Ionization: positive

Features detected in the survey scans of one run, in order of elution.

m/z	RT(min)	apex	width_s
630.582	16.62	2.8e1	10
617.448	16.62	2.4e1	4
603.560	16.62	2.3e1	5
588.552	16.63	2.6e1	5
637.657	16.63	1.5e1	4
746.558	16.63	1.3e1	4
606.595	16.64	4.8e1	5
538.528	16.64	4.2e1	20
566.556	16.64	3.9e1	6
638.651	16.64	2.3e1	4
666.674	16.64	2.1e1	5
484.392	16.64	1.8e1	4
594.584	16.65	4.4e1	6
406.325	16.65	4.4e1	6
604.573	16.65	3.9e1	5
102.083	16.65	1.5e1	5
470.467	16.65	9.1e0	9
550.516	16.66	3.5e1	6
510.491	16.66	2.4e1	4
371.272	16.66	2.2e1	6
480.424	16.66	1.9e1	6
505.433	16.66	1.7e1	5
440.367	16.66	1.5e1	5
592.580	16.67	4.6e1	7
590.566	16.67	3.3e1	3
583.589	16.67	2.4e1	4
621.611	16.67	2.1e1	6
682.621	16.67	1.8e1	4
124.088	16.67	1.4e1	11
503.369	16.67	1.2e1	3
606.587	16.68	4.6e1	2
485.379	16.68	2.9e1	3
522.491	16.68	2.8e1	4
273.160	16.68	2.5e1	4
486.371	16.68	1.7e1	3
441.342	16.68	3.2e1	4
385.293	16.68	2.9e1	4
663.465	16.68	2.6e1	3
635.634	16.68	1.9e1	4
577.538	16.68	1.7e1	4
464.419	16.68	1.0e1	6
563.542	16.69	2.6e1	5
494.457	16.69	2.3e1	5
565.545	16.69	2.0e1	6
167.034	16.70	4.8e1	4
533.374	16.70	1.7e1	6
530.442	16.70	1.3e1	5
602.552	16.71	2.5e1	6
546.500	16.71	2.3e1	6
528.403	16.71	1.2e1	3
443.329	16.72	2.6e1	6
674.635	16.72	2.0e1	9
707.488	16.72	1.6e1	4
416.303	16.72	1.2e1	5
629.555	16.72	1.1e1	5
648.634	16.73	2.6e1	6
650.652	16.73	2.3e1	7
545.459	16.73	1.3e1	3
622.627	16.73	4.2e1	16
479.328	16.73	1.0e1	7
676.669	16.74	2.1e1	4
612.647	16.74	1.9e1	4
265.960	16.74	1.5e1	3
617.456	16.74	1.3e1	5
550.524	16.75	3.8e1	7
581.570	16.75	2.8e1	4
533.482	16.75	1.6e1	5
538.533	16.76	3.8e1	6
632.611	16.76	3.3e1	5
640.201	16.76	2.3e1	3
617.585	16.76	1.8e1	8
617.147	16.76	1.6e1	6
561.509	16.76	9.1e0	5
594.589	16.77	4.7e1	6
357.264	16.77	4.5e1	20
577.381	16.77	1.8e1	10
615.569	16.77	1.3e1	3
636.625	16.78	3.6e1	4
103.957	16.78	2.3e1	10
595.607	16.78	2.3e1	7
631.588	16.78	2.0e1	6
558.490	16.78	1.7e1	5
167.037	16.78	1.7e1	3
304.973	16.78	1.6e1	4
136.020	16.78	1.4e1	4
583.589	16.78	1.2e1	4
618.585	16.79	4.4e1	4
357.258	16.79	4.1e1	5
615.155	16.79	3.5e1	3
313.238	16.79	3.3e1	10
537.509	16.79	2.5e1	10
569.563	16.79	1.9e1	5
584.604	16.79	1.6e1	3
590.565	16.79	3.9e1	5
648.631	16.79	3.7e1	3
508.474	16.79	2.2e1	4
551.540	16.79	1.9e1	4
645.603	16.79	1.4e1	5
182.193	16.80	4.3e1	5
634.623	16.80	3.7e1	13
638.218	16.80	3.4e1	5
656.605	16.80	2.2e1	5
549.518	16.80	2.0e1	6
573.430	16.80	1.3e1	6
717.542	16.80	1.1e1	4
733.564	16.80	1.1e1	6
536.506	16.81	3.4e1	4
415.287	16.81	3.0e1	13
595.585	16.81	1.9e1	5
804.554	16.81	1.7e1	6
531.366	16.81	1.7e1	4
620.612	16.82	4.5e1	6
636.641	16.82	3.1e1	4
602.564	16.82	2.9e1	4
341.268	16.82	2.4e1	16
560.508	16.82	2.3e1	10
665.687	16.82	1.6e1	4
624.646	16.83	3.0e1	8
575.416	16.83	2.8e1	5
544.490	16.83	1.1e1	7
217.106	16.84	2.9e1	5
616.573	16.84	2.5e1	6
273.168	16.84	2.1e1	7
313.233	16.84	3.6e1	10
658.612	16.84	2.7e1	7
570.486	16.84	2.4e1	3
505.437	16.84	1.4e1	6
708.501	16.84	1.2e1	4
677.482	16.85	1.7e1	4
520.484	16.86	2.7e1	6
644.603	16.86	2.7e1	9
506.465	16.86	2.2e1	7
556.576	16.86	1.5e1	5
619.602	16.86	1.4e1	4
384.339	16.86	1.3e1	4
604.580	16.87	4.7e1	4
552.537	16.87	4.4e1	7
582.587	16.87	4.3e1	6
672.623	16.87	2.3e1	6
565.541	16.87	2.3e1	6
649.632	16.87	2.0e1	5
765.556	16.87	1.0e1	5
406.327	16.88	4.4e1	8
592.570	16.88	4.3e1	10
576.542	16.88	4.1e1	5
646.626	16.88	3.2e1	6
371.288	16.88	3.0e1	8
149.024	16.88	2.9e1	10
603.559	16.88	2.7e1	7
605.413	16.88	2.5e1	5
473.335	16.88	1.7e1	4
499.388	16.88	1.6e1	4
675.508	16.88	1.6e1	3
558.502	16.88	1.5e1	4
663.667	16.88	1.2e1	3
620.603	16.89	4.3e1	4
676.674	16.89	2.4e1	3
407.328	16.89	2.2e1	6
494.457	16.89	2.2e1	5
498.485	16.89	2.0e1	4
569.587	16.89	1.3e1	6
136.024	16.89	1.3e1	7
728.700	16.89	7.1e0	5
550.538	16.90	3.2e1	3
605.424	16.90	1.9e1	3
704.691	16.90	1.5e1	6
624.634	16.90	3.1e1	5
539.525	16.90	2.2e1	3
625.647	16.90	1.3e1	3
514.524	16.90	1.2e1	4
385.292	16.91	3.0e1	6
553.538	16.91	2.2e1	4
600.542	16.92	2.6e1	7
511.488	16.92	1.8e1	4
526.525	16.93	3.5e1	11
401.292	16.93	3.5e1	7
399.317	16.93	2.5e1	5
392.293	16.93	2.0e1	5
620.614	16.94	4.4e1	5
618.585	16.94	3.3e1	4
648.628	16.94	3.2e1	5
674.648	16.94	2.8e1	7
445.316	16.95	3.5e1	6
636.628	16.95	3.3e1	6
551.182	16.95	1.9e1	5
647.631	16.95	1.9e1	4
600.452	16.95	1.5e1	4
535.492	16.95	1.2e1	3
498.401	16.95	1.0e1	4
313.239	16.95	3.7e1	7
541.120	16.95	3.5e1	4
623.632	16.95	1.9e1	5
129.988	16.95	1.7e1	5
577.389	16.95	1.3e1	4
112.086	16.96	1.4e1	5
543.127	16.96	1.3e1	4
565.552	16.97	2.8e1	12
487.348	16.97	2.4e1	4
558.485	16.97	2.1e1	8
611.174	16.97	1.0e1	6
616.566	16.98	3.0e1	6
674.665	16.98	2.6e1	4
533.363	16.98	2.2e1	9
665.438	16.98	1.4e1	6
173.084	16.98	1.1e1	4
622.614	16.99	4.0e1	5
672.628	16.99	2.5e1	4
102.088	16.99	1.8e1	13
401.284	17.00	3.8e1	6
528.418	17.00	1.7e1	7
718.541	17.00	8.1e0	4
512.512	17.01	2.1e1	3
957.548	17.01	4.1e1	3
567.564	17.01	2.5e1	4
707.485	17.01	2.0e1	4
111.020	17.01	1.9e1	15
596.606	17.02	4.5e1	12
538.533	17.02	4.3e1	11
648.646	17.02	3.3e1	12
371.280	17.02	2.8e1	5
581.571	17.02	2.7e1	5
555.557	17.02	2.2e1	5
645.618	17.02	1.7e1	4
528.541	17.02	1.5e1	9
663.466	17.03	3.3e1	13
588.544	17.03	3.2e1	8
496.466	17.03	2.5e1	4
583.584	17.03	2.3e1	4
327.252	17.03	1.5e1	5
170.102	17.03	1.1e1	4
581.446	17.03	1.1e1	6
578.563	17.04	4.5e1	2
662.649	17.04	3.3e1	4
473.350	17.04	2.7e1	9
678.677	17.04	2.4e1	6
893.470	17.04	2.2e1	4
621.415	17.04	2.2e1	4
733.563	17.04	2.0e1	6
338.620	17.05	4.4e1	2
407.333	17.05	4.2e1	3
633.600	17.05	2.5e1	6
129.991	17.05	2.2e1	17
670.615	17.05	2.1e1	6
526.415	17.05	2.0e1	9
700.651	17.05	1.8e1	4
694.488	17.05	1.6e1	7
103.959	17.06	2.6e1	11
376.315	17.06	2.0e1	3
466.420	17.06	1.8e1	4
499.385	17.06	1.7e1	5
569.455	17.06	1.1e1	4
636.644	17.06	4.5e1	4
540.539	17.06	3.6e1	3
459.321	17.06	2.3e1	4
402.296	17.06	2.1e1	5
962.566	17.06	1.8e1	5
663.654	17.06	1.7e1	7
184.985	17.06	8.1e0	6
510.500	17.07	3.2e1	3
628.572	17.07	3.1e1	6
518.463	17.07	2.7e1	3
530.446	17.07	2.2e1	4
527.532	17.07	1.0e1	5
494.459	17.08	2.6e1	6
693.470	17.08	1.6e1	4
933.511	17.09	4.4e1	7
646.635	17.09	4.4e1	11
560.516	17.09	3.5e1	8
621.600	17.09	3.1e1	6
642.588	17.09	2.8e1	4
605.577	17.09	2.7e1	4
480.444	17.09	2.0e1	5
706.710	17.09	1.3e1	5
550.530	17.10	4.5e1	6
385.288	17.10	3.2e1	6
595.602	17.10	3.1e1	4
112.086	17.10	2.2e1	6
556.575	17.10	2.1e1	6
521.489	17.10	1.6e1	4
718.711	17.10	1.5e1	3
105.957	17.10	1.2e1	8
495.468	17.10	1.1e1	3
455.365	17.10	1.1e1	4
554.563	17.11	3.9e1	5
341.272	17.11	2.1e1	5
651.673	17.11	1.8e1	6
146.983	17.12	4.2e1	25
660.646	17.12	3.3e1	6
623.626	17.12	2.6e1	6
532.470	17.12	2.1e1	4
547.485	17.12	1.6e1	3
630.587	17.12	3.9e1	9
700.662	17.12	2.3e1	5
366.329	17.12	1.9e1	4
574.533	17.13	4.2e1	11
445.313	17.13	3.6e1	11
570.585	17.13	2.6e1	10
549.502	17.13	2.3e1	4
915.462	17.13	1.7e1	5
111.017	17.13	1.3e1	3
305.153	17.13	1.3e1	5
124.086	17.13	1.1e1	5
590.561	17.14	4.8e1	16
610.630	17.14	4.2e1	11
650.652	17.14	3.5e1	4
496.480	17.14	3.2e1	4
424.353	17.14	1.7e1	5
638.655	17.15	3.5e1	9
649.446	17.15	1.4e1	4
590.556	17.16	4.8e1	8
636.626	17.16	4.2e1	6
313.238	17.16	3.6e1	8
540.550	17.16	3.5e1	5
607.601	17.16	3.3e1	4
494.480	17.16	1.8e1	3
540.434	17.16	1.7e1	4
558.499	17.16	1.7e1	4
662.656	17.17	4.2e1	11
385.291	17.17	3.9e1	4
577.546	17.17	3.1e1	4
129.987	17.17	2.6e1	22
656.603	17.17	2.5e1	4
498.497	17.17	2.2e1	7
577.399	17.17	1.6e1	5
401.285	17.17	4.5e1	10
524.515	17.17	4.1e1	4
217.105	17.17	3.5e1	15
534.492	17.17	3.1e1	9
676.643	17.17	2.7e1	4
429.307	17.18	3.8e1	5
617.574	17.18	2.0e1	4
511.496	17.18	1.6e1	3
639.648	17.18	1.6e1	4
547.386	17.18	1.4e1	6
554.555	17.19	4.5e1	7
602.554	17.19	3.8e1	7
707.512	17.19	2.4e1	5
542.556	17.19	1.8e1	13
304.979	17.19	1.7e1	8
674.651	17.20	3.4e1	12
687.649	17.20	1.3e1	5
500.516	17.20	1.0e1	7
197.975	17.20	7.1e0	4
624.635	17.21	4.1e1	15
510.484	17.21	3.5e1	6
522.498	17.21	3.3e1	13
265.968	17.21	2.3e1	6
708.720	17.21	1.9e1	9
663.668	17.21	1.4e1	5
576.539	17.22	4.8e1	9
646.621	17.22	4.6e1	12
676.657	17.22	3.5e1	3
581.579	17.22	3.2e1	6
597.609	17.22	2.6e1	8
526.417	17.22	2.1e1	5
102.084	17.22	2.1e1	7
636.638	17.23	4.3e1	4
579.565	17.23	4.0e1	9
419.310	17.23	3.5e1	5
512.509	17.23	2.9e1	5
341.264	17.23	2.1e1	5
102.095	17.23	1.9e1	6
380.345	17.23	1.8e1	4
610.621	17.23	4.6e1	4
523.488	17.23	2.6e1	4
623.615	17.23	2.6e1	3
444.333	17.23	2.0e1	4
111.018	17.23	1.5e1	8
538.532	17.24	4.6e1	8
399.307	17.24	4.3e1	13
648.648	17.24	3.7e1	5
644.600	17.24	3.7e1	5
355.285	17.24	2.9e1	12
558.496	17.24	2.0e1	6
147.934	17.24	1.4e1	7
550.531	17.25	4.7e1	9
536.512	17.25	4.1e1	5
630.593	17.25	3.4e1	4
528.432	17.25	2.2e1	5
705.525	17.25	2.1e1	3
229.141	17.25	8.9e0	3
582.581	17.26	4.7e1	6
662.641	17.26	3.7e1	4
959.578	17.26	3.1e1	6
103.957	17.26	2.6e1	4
670.627	17.26	2.3e1	2
442.311	17.26	1.8e1	5
795.539	17.26	1.4e1	5
692.690	17.27	2.9e1	5
677.481	17.27	2.8e1	5
716.703	17.27	1.3e1	4
588.548	17.28	4.1e1	9
722.509	17.28	3.0e1	5
406.324	17.28	2.7e1	3
380.338	17.28	2.0e1	3
261.130	17.28	1.9e1	3
612.523	17.28	1.8e1	5
141.962	17.28	1.6e1	5
691.707	17.28	1.6e1	7
524.515	17.28	3.7e1	5
